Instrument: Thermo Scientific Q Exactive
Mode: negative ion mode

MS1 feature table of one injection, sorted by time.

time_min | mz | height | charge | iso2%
16.59 | 92.975 | 2.7e5 | - | -
16.59 | 85.029 | 1.7e5 | - | -
16.59 | 434.864 | 1.4e5 | - | -
16.61 | 191.103 | 3.0e5 | - | -
16.61 | 87.009 | 2.8e5 | - | -
16.61 | 143.107 | 2.8e5 | - | -
16.61 | 115.076 | 2.2e5 | - | -
16.62 | 96.939 | 4.2e5 | - | -
16.62 | 159.965 | 1.6e5 | - | -
16.63 | 412.882 | 1.6e5 | - | -
16.64 | 140.964 | 3.0e5 | - | -
16.64 | 131.035 | 1.2e5 | - | -
16.64 | 96.939 | 3.9e5 | - | -
16.66 | 92.975 | 2.6e5 | - | -
16.67 | 96.939 | 3.7e5 | - | -
16.67 | 190.937 | 2.6e5 | - | -
16.68 | 191.105 | 2.7e5 | - | -
16.69 | 97.000 | 3.9e5 | - | -
16.70 | 115.076 | 2.2e5 | - | -
16.71 | 92.975 | 2.7e5 | - | -
16.72 | 96.939 | 3.8e5 | - | -
16.75 | 143.107 | 2.6e5 | - | -
16.76 | 156.998 | 1.4e5 | - | -
16.77 | 97.000 | 3.6e5 | - | -
16.79 | 96.999 | 3.3e5 | - | -
16.79 | 251.041 | 1.2e5 | - | -
16.80 | 78.937 | 1.2e5 | - | -
16.80 | 115.040 | 5.1e5 | - | -
16.80 | 213.085 | 2.1e5 | - | -
16.82 | 143.107 | 2.5e5 | - | -
16.82 | 122.033 | 1.6e5 | - | -
16.83 | 96.939 | 3.1e5 | - | -
16.83 | 78.981 | 1.1e5 | - | -
16.84 | 141.070 | 2.8e5 | - | -
16.84 | 132.086 | 2.6e5 | - | -
16.85 | 101.061 | 2.3e5 | - | -
16.85 | 97.001 | 1.2e5 | - | -
16.87 | 96.940 | 1.5e5 | - | -
16.87 | 143.071 | 1.2e5 | - | -
16.87 | 92.975 | 2.6e5 | - | -
16.89 | 140.962 | 2.7e5 | - | -
16.89 | 141.072 | 1.3e5 | - | -
16.89 | 191.107 | 1.2e5 | - | -
16.92 | 71.013 | 1.2e5 | - | -
16.92 | 92.975 | 2.4e5 | - | -
16.95 | 154.947 | 1.7e5 | - | -
16.95 | 106.041 | 1.1e5 | - | -
16.98 | 134.894 | 2.9e5 | - | -
17.00 | 96.939 | 2.6e5 | - | -
17.00 | 140.964 | 2.4e5 | - | -
17.00 | 190.936 | 2.1e5 | - | -
17.00 | 154.947 | 1.6e5 | - | -
17.02 | 97.000 | 2.5e5 | - | -
17.02 | 101.061 | 2.4e5 | - | -
17.02 | 140.962 | 2.0e5 | - | -
17.03 | 96.939 | 2.4e5 | - | -
17.04 | 140.964 | 2.3e5 | - | -
17.04 | 190.936 | 2.1e5 | - | -
17.06 | 96.938 | 2.5e5 | - | -
17.07 | 191.102 | 1.9e5 | - | -
17.13 | 154.947 | 1.7e5 | - | -
17.15 | 143.107 | 2.9e5 | - | -
17.15 | 101.061 | 2.3e5 | - | -
17.16 | 96.999 | 2.3e5 | - | -
17.16 | 141.070 | 2.2e5 | - | -
17.19 | 115.003 | 2.0e5 | - | -
17.24 | 145.152 | 1.3e5 | - | -
17.25 | 154.947 | 2.1e5 | - | -
17.28 | 145.041 | 2.0e5 | - | -
17.28 | 140.962 | 2.0e5 | - | -
17.29 | 227.101 | 5.2e5 | - | -
17.29 | 156.998 | 1.8e5 | - | -
17.30 | 141.070 | 2.1e5 | - | -
17.30 | 154.947 | 2.1e5 | - | -
17.30 | 145.152 | 1.8e5 | - | -
17.30 | 243.075 | 1.7e5 | - | -
17.32 | 76.970 | 2.4e5 | - | -
17.33 | 146.095 | 1.4e5 | - | -
17.33 | 129.055 | 2.2e5 | - | -
17.33 | 154.947 | 2.0e5 | - | -
17.34 | 115.003 | 1.9e5 | - | -
17.34 | 241.086 | 1.9e5 | - | -
17.34 | 95.980 | 1.4e5 | - | -
17.35 | 146.966 | 5.6e5 | - | -
17.35 | 265.057 | 2.9e5 | 1 | -
17.35 | 96.938 | 2.1e5 | - | -
17.36 | 96.999 | 1.9e5 | - | -
17.42 | 320.047 | 1.8e5 | - | -
17.42 | 154.947 | 2.1e5 | - | -
17.42 | 141.071 | 1.9e5 | - | -
17.43 | 92.975 | 2.4e5 | - | -
17.45 | 196.994 | 2.0e5 | - | -
17.46 | 141.069 | 1.5e5 | - | -
17.46 | 172.958 | 4.7e5 | - | -
17.46 | 115.076 | 2.4e5 | - | -
17.52 | 190.936 | 1.3e5 | - | -
17.55 | 278.000 | 5.5e5 | - | -
17.55 | 313.931 | 1.8e5 | - | -
17.57 | 247.990 | 1.5e5 | - | -
17.58 | 235.953 | 8.0e5 | - | -
